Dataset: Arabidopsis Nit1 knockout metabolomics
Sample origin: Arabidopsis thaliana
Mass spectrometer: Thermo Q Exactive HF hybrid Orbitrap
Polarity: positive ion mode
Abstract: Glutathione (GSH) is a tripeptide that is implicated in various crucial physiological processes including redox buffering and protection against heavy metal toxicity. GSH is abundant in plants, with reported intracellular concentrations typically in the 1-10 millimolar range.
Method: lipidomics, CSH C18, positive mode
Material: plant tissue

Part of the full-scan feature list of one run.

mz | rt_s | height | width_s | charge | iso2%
887.5693 | 418 | 1.2e6 | 4 | 1 | 19
325.2209 | 418 | 5.8e5 | 30 | - | -
411.7862 | 418 | 5.6e5 | 5 | - | -
923.5306 | 418 | 5.0e5 | 4 | 1 | 12
666.6045 | 419 | 5.9e5 | 4 | 1 | -
302.1449 | 420 | 1.1e6 | 26 | 1 | -
695.6136 | 420 | 6.6e5 | 4 | - | -
664.5876 | 420 | 1.7e6 | 4 | 1 | -
669.5432 | 420 | 1.6e6 | 4 | 1 | 9
191.0706 | 420 | 6.0e5 | 14 | - | -
648.5362 | 421 | 1.4e6 | 4 | 1 | 13
242.1209 | 421 | 7.4e5 | 62 | - | -
848.6166 | 422 | 1.3e6 | 4 | 1 | -
826.6335 | 422 | 4.9e6 | 3 | 1 | 14
494.5304 | 422 | 6.6e5 | 4 | 1 | -
765.6182 | 422 | 5.3e5 | 3 | 1 | -
821.6800 | 423 | 3.1e6 | 7 | 1 | 20
844.5818 | 423 | 8.7e5 | 5 | - | -
844.7562 | 423 | 7.6e5 | 6 | 1 | 21
882.6442 | 423 | 6.9e5 | 3 | 1 | 23
906.7011 | 423 | 6.5e5 | 3 | 1 | 10
144.1749 | 423 | 5.1e5 | 62 | - | -
822.6001 | 423 | 2.5e6 | 4 | 1 | 15
868.6810 | 424 | 1.8e6 | 4 | 1 | -
880.6859 | 424 | 1.6e6 | 5 | 1 | 16
806.5346 | 424 | 1.3e6 | 6 | 1 | -
845.5857 | 424 | 5.0e5 | 4 | - | -
858.7043 | 424 | 1.5e6 | 5 | 1 | -
1049.7128 | 424 | 1.3e6 | 4 | 1 | 30
679.6190 | 426 | 1.9e6 | 4 | 1 | -
737.6223 | 426 | 1.2e6 | 3 | 1 | 18
803.5964 | 426 | 3.1e6 | 4 | 1 | 24
789.6162 | 426 | 2.8e6 | 4 | 1 | 20
749.6231 | 426 | 2.3e6 | 4 | 1 | 14
812.6926 | 426 | 5.4e5 | 4 | 1 | -
826.6727 | 426 | 5.2e5 | 4 | 1 | -
746.6099 | 427 | 1.2e6 | 3 | - | -
617.6029 | 427 | 6.7e5 | 3 | 1 | 8
767.6353 | 427 | 5.2e5 | 3 | 1 | -
805.6845 | 428 | 5.1e6 | 6 | 1 | 21
800.7290 | 428 | 5.1e6 | 7 | - | -
593.5988 | 428 | 5.0e6 | 4 | 1 | 9
828.7612 | 428 | 1.2e6 | 7 | 1 | 21
802.7364 | 428 | 8.3e5 | 9 | 1 | -
680.7038 | 428 | 6.2e5 | 4 | 1 | -
827.7401 | 428 | 5.3e5 | 5 | - | -
214.0803 | 429 | 1.6e6 | 37 | - | -
214.0742 | 429 | 6.0e5 | 19 | - | -
801.7325 | 430 | 3.2e6 | 9 | - | -
697.6294 | 430 | 1.3e6 | 5 | 1 | 17
214.1019 | 430 | 1.3e6 | 5 | - | -
470.4363 | 431 | 3.8e6 | 3 | 1 | 5
845.6275 | 431 | 1.7e6 | 3 | 1 | 20
1057.7333 | 431 | 1.6e6 | 3 | 1 | 30
1052.7778 | 431 | 1.4e6 | 4 | 1 | 30
688.6225 | 431 | 6.3e5 | 3 | 1 | -
203.1796 | 431 | 5.1e5 | 7 | - | -
664.5887 | 431 | 5.1e5 | 4 | 1 | -
856.6806 | 431 | 4.9e5 | 3 | 1 | -
840.6727 | 432 | 2.8e6 | 3 | 1 | 21
666.6401 | 432 | 1.8e6 | 3 | 1 | -
448.8409 | 432 | 8.9e5 | 3 | 2 | -
271.2423 | 432 | 5.6e5 | 5 | - | -
810.6773 | 432 | 1.4e6 | 3 | 1 | 24
764.6363 | 432 | 5.5e5 | 3 | - | -
529.4046 | 432 | 5.2e5 | 3 | 1 | -
640.6241 | 433 | 2.1e6 | 3 | 1 | -
896.6742 | 433 | 7.0e5 | 4 | 1 | -
765.6171 | 433 | 2.7e6 | 4 | 1 | 21
852.6711 | 433 | 9.6e5 | 3 | - | -
708.6508 | 433 | 6.8e5 | 7 | - | -
141.0006 | 434 | 4.4e6 | 58 | - | -
652.6253 | 434 | 9.6e5 | 2 | - | -
1044.7728 | 434 | 7.0e5 | 2 | - | -
218.6420 | 434 | 6.0e5 | 6 | - | -
163.1330 | 435 | 2.2e6 | 116 | - | -
903.8614 | 435 | 9.6e5 | 4 | - | -
896.5640 | 435 | 6.1e5 | 8 | - | -
233.1125 | 435 | 7.4e5 | 16 | - | -
909.5277 | 435 | 5.5e5 | 7 | - | -
812.5597 | 436 | 8.2e5 | 6 | - | -
841.9334 | 436 | 7.1e5 | 4 | - | -
218.1471 | 436 | 4.2e6 | 5 | - | -
784.5487 | 436 | 1.5e6 | 5 | 1 | -
856.5496 | 436 | 1.3e6 | 5 | 1 | -
840.9899 | 436 | 1.1e6 | 6 | - | -
978.7532 | 436 | 1.0e6 | 3 | - | -
871.1085 | 436 | 8.0e5 | 5 | - | -
873.0669 | 436 | 5.5e5 | 4 | - | -
870.5662 | 437 | 1.0e6 | 4 | - | -
593.2766 | 437 | 8.9e5 | 6 | - | -
381.3155 | 437 | 5.9e5 | 3 | - | -
828.6914 | 437 | 1.9e6 | 3 | 1 | -
850.5980 | 438 | 1.4e6 | 5 | 1 | -
979.7528 | 438 | 5.1e5 | 3 | - | -
425.8019 | 438 | 1.8e6 | 6 | 2 | -
765.6907 | 438 | 6.8e5 | 4 | 1 | -
801.7324 | 438 | 6.6e5 | 3 | - | -
998.7444 | 438 | 5.0e5 | 3 | - | -
159.0112 | 439 | 8.2e5 | 65 | - | -
581.4939 | 439 | 5.0e5 | 3 | - | -
882.6441 | 439 | 3.1e6 | 3 | 1 | 24
620.5770 | 439 | 1.9e6 | 3 | 1 | -
704.6169 | 439 | 1.3e6 | 4 | 1 | -
816.7243 | 439 | 1.1e6 | 3 | 1 | -
868.6453 | 439 | 6.9e5 | 3 | 1 | -
666.5823 | 439 | 6.2e5 | 2 | - | -
407.3677 | 439 | 5.2e5 | 4 | 1 | -
904.6256 | 439 | 5.1e5 | 3 | - | -
747.6812 | 439 | 3.7e6 | 5 | 1 | 17
805.6844 | 439 | 1.4e6 | 4 | - | -
800.7285 | 439 | 8.8e5 | 4 | - | -
821.6803 | 439 | 5.2e5 | 3 | 1 | -
236.0741 | 440 | 1.0e6 | 8 | - | -
787.6010 | 441 | 5.4e6 | 6 | 1 | 21
608.5412 | 441 | 1.3e6 | 6 | 1 | -
898.7360 | 441 | 1.2e6 | 6 | 1 | 15
413.2667 | 441 | 1.1e6 | 7 | 1 | -
920.7170 | 441 | 8.8e5 | 4 | 1 | -
806.6878 | 441 | 8.7e5 | 5 | - | -
302.1448 | 441 | 8.1e5 | 6 | - | -
229.1224 | 441 | 5.8e5 | 5 | - | -
214.1019 | 442 | 1.3e6 | 10 | - | -
214.1005 | 442 | 1.2e6 | 6 | - | -
214.0742 | 442 | 6.4e5 | 6 | - | -
901.5482 | 442 | 7.8e5 | 5 | 1 | -
721.5970 | 442 | 6.3e5 | 4 | - | -
810.6786 | 443 | 8.5e5 | 5 | 1 | 27
595.6509 | 443 | 5.5e5 | 4 | 1 | -
814.6330 | 443 | 1.3e6 | 4 | 1 | -
859.6435 | 444 | 3.9e6 | 3 | 1 | 24
710.6666 | 444 | 3.9e6 | 3 | 1 | 17
765.6174 | 444 | 1.9e6 | 3 | 1 | 19
819.6266 | 444 | 1.1e6 | 2 | 1 | -
397.3833 | 445 | 3.3e6 | 4 | 1 | -
859.2526 | 445 | 8.8e5 | 4 | - | -
860.2528 | 445 | 8.3e5 | 4 | - | -
208.0567 | 445 | 7.2e5 | 4 | - | -
627.5507 | 445 | 6.5e5 | 5 | 1 | -
208.3068 | 445 | 6.2e5 | 4 | 2 | -
218.1403 | 446 | 2.8e6 | 3 | - | -
218.1471 | 446 | 1.7e6 | 3 | - | -
1072.7697 | 446 | 1.3e6 | 4 | 1 | 34
754.6507 | 446 | 9.3e5 | 2 | - | -
657.5823 | 446 | 8.9e5 | 3 | 1 | -
404.7783 | 446 | 8.7e5 | 4 | - | -
884.2538 | 446 | 6.9e5 | 2 | - | -
593.2767 | 446 | 6.1e5 | 4 | - | -
883.2510 | 446 | 6.0e5 | 4 | - | -
861.2516 | 446 | 5.9e5 | 4 | - | -
217.8896 | 447 | 4.4e6 | 3 | 2 | -
808.5498 | 447 | 4.1e6 | 3 | 1 | 18
217.8964 | 447 | 2.7e6 | 3 | 2 | -
409.3832 | 447 | 1.8e6 | 3 | 1 | -
162.1490 | 447 | 1.8e6 | 3 | 2 | -
341.3206 | 447 | 1.5e6 | 3 | 1 | -
313.2740 | 447 | 1.1e6 | 3 | - | -
162.1534 | 447 | 1.1e6 | 3 | - | -
395.3677 | 447 | 9.7e5 | 3 | 1 | -
463.4302 | 447 | 9.5e5 | 2 | - | -
341.3061 | 447 | 9.4e5 | 3 | 1 | -
162.3998 | 447 | 9.3e5 | 3 | - | -
149.1327 | 447 | 8.5e5 | 4 | - | -
259.2423 | 447 | 7.3e5 | 4 | - | -
909.5286 | 447 | 6.8e5 | 3 | - | -
245.2268 | 447 | 6.3e5 | 4 | - | -
543.4928 | 447 | 6.0e5 | 2 | - | -
189.1640 | 447 | 5.9e5 | 4 | - | -
203.1797 | 447 | 5.9e5 | 3 | - | -
162.4041 | 447 | 5.6e5 | 3 | - | -
423.3990 | 447 | 5.3e5 | 3 | - | -
903.8730 | 447 | 5.0e5 | 4 | - | -
217.1952 | 447 | 1.1e6 | 3 | - | -
273.2580 | 447 | 1.1e6 | 3 | - | -
531.4930 | 447 | 9.1e5 | 3 | 1 | -
205.1954 | 447 | 8.5e5 | 2 | - | -
191.1796 | 447 | 7.1e5 | 3 | - | -
163.1482 | 447 | 6.4e5 | 3 | - | -
177.1640 | 447 | 6.3e5 | 2 | - | -
285.2580 | 447 | 6.2e5 | 2 | - | -
353.3206 | 447 | 5.6e5 | 2 | - | -
597.5453 | 447 | 7.6e5 | 3 | - | -
304.2117 | 447 | 6.4e5 | 3 | - | -
407.3677 | 447 | 5.2e5 | 2 | - | -
257.2266 | 447 | 5.0e5 | 3 | - | -
747.6812 | 448 | 3.0e6 | 4 | 1 | 20
674.6091 | 448 | 1.3e6 | 3 | 1 | -
653.5640 | 448 | 8.3e5 | 4 | - | -
640.5886 | 448 | 7.3e5 | 6 | - | -
477.4460 | 448 | 6.9e5 | 3 | - | -
327.3050 | 448 | 5.7e5 | 3 | - | -
654.5670 | 448 | 5.7e5 | 4 | - | -
1000.7581 | 448 | 5.3e5 | 2 | 1 | -
721.5966 | 448 | 3.6e6 | 4 | 1 | -
716.6408 | 448 | 2.2e6 | 5 | 1 | 11
816.7238 | 448 | 1.1e6 | 4 | 1 | 25
1026.7757 | 448 | 6.3e5 | 3 | - | -
789.6142 | 449 | 1.0e6 | 5 | 1 | 19
870.6961 | 449 | 2.0e6 | 5 | 1 | -
131.1625 | 449 | 1.9e6 | 9 | - | -
